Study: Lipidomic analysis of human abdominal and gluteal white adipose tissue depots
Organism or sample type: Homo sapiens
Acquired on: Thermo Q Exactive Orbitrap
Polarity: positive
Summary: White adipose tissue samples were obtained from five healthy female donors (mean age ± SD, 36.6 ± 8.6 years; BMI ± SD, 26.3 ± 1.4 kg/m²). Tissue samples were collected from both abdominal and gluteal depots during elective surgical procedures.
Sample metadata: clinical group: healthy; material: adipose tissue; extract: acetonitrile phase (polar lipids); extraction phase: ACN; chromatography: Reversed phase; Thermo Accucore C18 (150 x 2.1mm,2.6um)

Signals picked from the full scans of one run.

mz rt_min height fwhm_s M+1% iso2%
443.335 3.52 2.0e5 16 - -
340.358 3.52 1.1e5 38 - -
441.888 3.52 8.1e4 406 - -
758.496 3.57 4.4e5 16 - -
392.265 3.57 3.7e5 30 - -
466.411 3.57 2.1e5 16 - -
306.301 3.57 2.1e5 35 - -
305.913 3.57 1.3e5 304 - -
602.428 3.57 8.9e4 27 - -
682.365 3.61 3.4e5 107 41 -
637.307 3.61 2.5e5 80 58 -
422.385 3.61 1.6e5 24 - -
294.879 3.61 1.3e5 112 - -
492.365 3.61 9.0e4 46 - -
304.896 3.61 8.1e4 86 - -
337.236 3.66 3.6e5 11 - -
360.312 3.66 3.1e5 11 - -
332.280 3.66 1.5e5 11 - -
278.894 3.66 1.4e5 275 - -
430.855 3.66 7.9e4 115 - -
450.322 3.66 6.0e4 51 - -
558.401 3.66 5.6e4 51 - -
376.327 3.66 5.3e4 24 - -
790.590 3.66 5.2e4 46 - -
526.316 3.70 2.1e5 8 - -
411.173 3.70 8.1e4 56 - -
356.390 3.70 7.0e4 104 - -
476.308 3.70 7.0e4 80 - -
463.379 3.75 5.3e5 8 - -
464.386 3.75 4.5e5 8 - -
728.450 3.75 3.1e5 11 - -
666.436 3.75 9.6e4 11 - -
346.881 3.75 7.5e4 123 - -
418.881 3.75 5.6e4 30 - -
509.876 3.75 5.2e4 78 - -
582.404 3.79 9.5e4 22 - -
615.488 3.79 8.6e4 94 - -
311.295 3.79 7.5e4 75 - -
506.362 3.84 4.5e5 16 26 -
471.453 3.84 2.2e5 13 - -
284.871 3.84 1.5e5 272 - -
313.366 3.84 1.3e5 522 - -
505.355 3.84 7.2e4 112 - -
697.439 3.84 6.0e4 13 - -
434.782 3.84 5.2e4 38 - -
448.339 3.84 3.9e4 19 - -
482.362 3.88 5.5e5 13 30 -
390.313 3.88 2.4e5 11 - -
412.296 3.88 1.6e5 11 - -
356.353 3.88 8.1e4 80 - -
477.098 3.88 6.3e4 80 - -
336.327 3.88 5.6e4 11 - -
686.498 3.88 5.3e4 27 - -
550.845 3.88 4.4e4 19 - -
452.235 3.88 4.1e4 22 - -
510.357 3.93 1.9e5 16 29 -
417.804 3.93 6.3e4 123 - -
804.504 3.93 4.1e4 13 - -
484.437 3.97 2.5e5 8 - -
353.343 3.97 9.8e4 24 - -
464.315 4.02 3.4e5 11 - -
483.344 4.02 2.0e5 19 - -
443.353 4.02 1.3e5 19 - -
329.362 4.02 6.1e4 24 - -
854.523 4.02 5.4e4 11 - -
270.215 4.02 4.8e4 30 - -
651.337 4.02 4.0e4 13 - -
456.142 4.02 3.6e4 35 - -
369.385 4.06 1.5e5 16 - -
457.351 4.06 1.5e5 16 - -
435.371 4.06 1.2e5 27 - -
496.405 4.06 7.2e4 11 - -
391.830 4.06 6.7e4 125 - -
447.845 4.06 4.4e4 16 - -
362.291 4.06 4.2e4 16 - -
532.318 4.10 5.4e5 8 - -
537.273 4.10 4.1e5 8 - -
286.230 4.10 2.6e5 16 - -
341.353 4.10 2.2e5 8 - -
269.227 4.10 1.9e5 16 - -
650.441 4.10 1.7e5 16 37 -
733.520 4.10 8.1e4 48 80 -
755.533 4.10 5.2e4 11 - -
298.348 4.15 3.1e5 27 20 -
711.507 4.15 1.5e5 27 86 -
494.363 4.15 8.6e4 11 - -
355.369 4.15 6.6e4 11 - -
304.155 4.15 5.4e4 45 - -
734.498 4.19 4.0e5 8 - -
428.375 4.19 3.4e5 13 - -
391.343 4.19 2.7e5 21 - -
689.494 4.19 2.0e5 37 78 -
440.315 4.19 1.7e5 11 - -
749.401 4.19 9.1e4 11 - -
317.116 4.19 6.3e4 115 - -
521.851 4.19 4.5e4 32 - -
667.481 4.24 3.1e5 19 64 -
582.407 4.24 2.3e5 8 - -
581.401 4.24 2.2e5 13 - -
518.370 4.24 1.5e5 16 - -
645.468 4.28 3.2e5 29 73 -
270.316 4.28 1.5e5 29 - -
326.306 4.33 4.6e5 11 - -
623.454 4.33 4.4e5 24 69 -
376.320 4.33 4.3e5 11 - -
371.102 4.33 4.1e5 8 - -
354.338 4.33 4.0e5 11 - -
336.327 4.33 2.4e5 13 - -
374.364 4.33 1.4e5 11 - -
385.380 4.33 7.5e4 21 - -
368.221 4.33 6.9e4 130 - -
277.217 4.37 5.0e4 70 - -
384.348 4.37 4.9e4 32 - -
370.369 4.37 4.7e4 24 - -
270.215 4.37 4.4e4 13 - -
374.840 4.37 4.1e4 48 - -
537.273 4.41 4.8e5 11 - -
601.442 4.41 3.9e5 32 64 -
352.247 4.41 1.7e5 296 - -
427.390 4.41 1.5e5 13 - -
585.430 4.41 1.1e5 16 - -
257.163 4.41 6.3e4 101 - -
300.218 4.41 6.0e4 109 - -
429.262 4.41 5.9e4 80 - -
452.339 4.41 5.0e4 16 - -
579.428 4.46 4.8e5 40 64 -
256.264 4.46 3.1e5 19 - -
400.182 4.46 1.5e5 125 - -
557.415 4.50 4.5e5 27 58 -
328.322 4.50 2.0e5 16 - -
395.289 4.50 7.0e4 80 - -
285.243 4.50 3.6e4 21 - -
431.395 4.55 2.2e5 8 - -
504.324 4.55 1.1e5 11 - -
598.446 4.55 5.9e4 80 - -
358.152 4.55 4.6e4 29 - -
734.497 4.59 4.6e5 11 - -
535.402 4.59 3.9e5 56 63 -
546.355 4.59 3.1e5 13 32 -
434.321 4.59 2.0e5 8 - -
314.306 4.59 1.5e5 13 - -
390.323 4.59 6.2e4 48 - -
499.080 4.59 6.0e4 80 - -
372.348 4.59 5.3e4 24 - -
259.133 4.59 5.2e4 29 - -
306.243 4.59 4.9e4 78 - -
299.223 4.59 4.1e4 37 - -
513.389 4.64 3.5e5 29 55 -
270.280 4.64 2.6e5 14 - -
385.236 4.64 9.2e4 101 - -
488.360 4.64 4.0e4 30 - -
400.380 4.68 4.8e5 19 26 -
445.270 4.68 3.4e5 11 - -
364.343 4.68 3.4e5 37 27 -
458.422 4.68 2.6e5 11 - -
347.316 4.68 2.4e5 11 - -
384.312 4.68 1.5e5 16 - -
393.291 4.68 1.4e5 19 - -
412.416 4.68 8.6e4 19 - -
964.717 4.68 6.9e4 19 - -
328.082 4.68 5.9e4 83 - -
410.858 4.68 4.7e4 27 - -
491.376 4.73 3.3e5 32 55 -
363.294 4.73 3.3e5 107 20 -
259.170 4.73 1.7e5 14 - -
712.454 4.73 6.7e4 11 - -
753.422 4.73 5.8e4 24 - -
521.383 4.73 5.4e4 30 - -
469.363 4.77 2.2e5 27 - -
282.280 4.77 1.3e5 37 - -
577.746 4.77 8.4e4 72 - -
920.690 4.77 8.2e4 40 - -
353.269 4.77 5.4e4 24 - -
375.845 4.77 5.2e4 94 - -
257.100 4.77 4.7e4 35 - -
303.290 4.82 2.7e5 11 - -
499.485 4.82 2.2e5 11 - -
325.272 4.82 1.4e5 27 - -
447.349 4.82 1.2e5 99 - -
320.317 4.82 1.1e5 16 - -
876.664 4.82 1.1e5 40 - -
582.405 4.82 7.5e4 29 - -
745.491 4.86 4.7e5 8 - -
658.490 4.86 3.8e5 8 - -
409.312 4.86 2.5e5 16 - -
428.329 4.86 2.0e5 11 - -
306.852 4.91 2.0e5 500 - -
548.395 4.91 1.8e5 32 64 -
832.637 4.91 1.6e5 21 - -
563.070 4.91 1.2e5 45 77 -
469.864 4.91 8.5e4 72 - -
578.081 4.91 7.5e4 69 - -
460.365 4.91 6.3e4 75 - -
835.588 4.91 6.1e4 45 108 -
337.217 4.91 5.4e4 56 - -
414.322 4.91 4.4e4 32 - -
424.898 4.95 1.9e5 414 - -
356.280 4.95 1.2e5 19 - -
813.575 4.95 1.1e5 64 82 -
363.253 4.95 9.4e4 90 - -
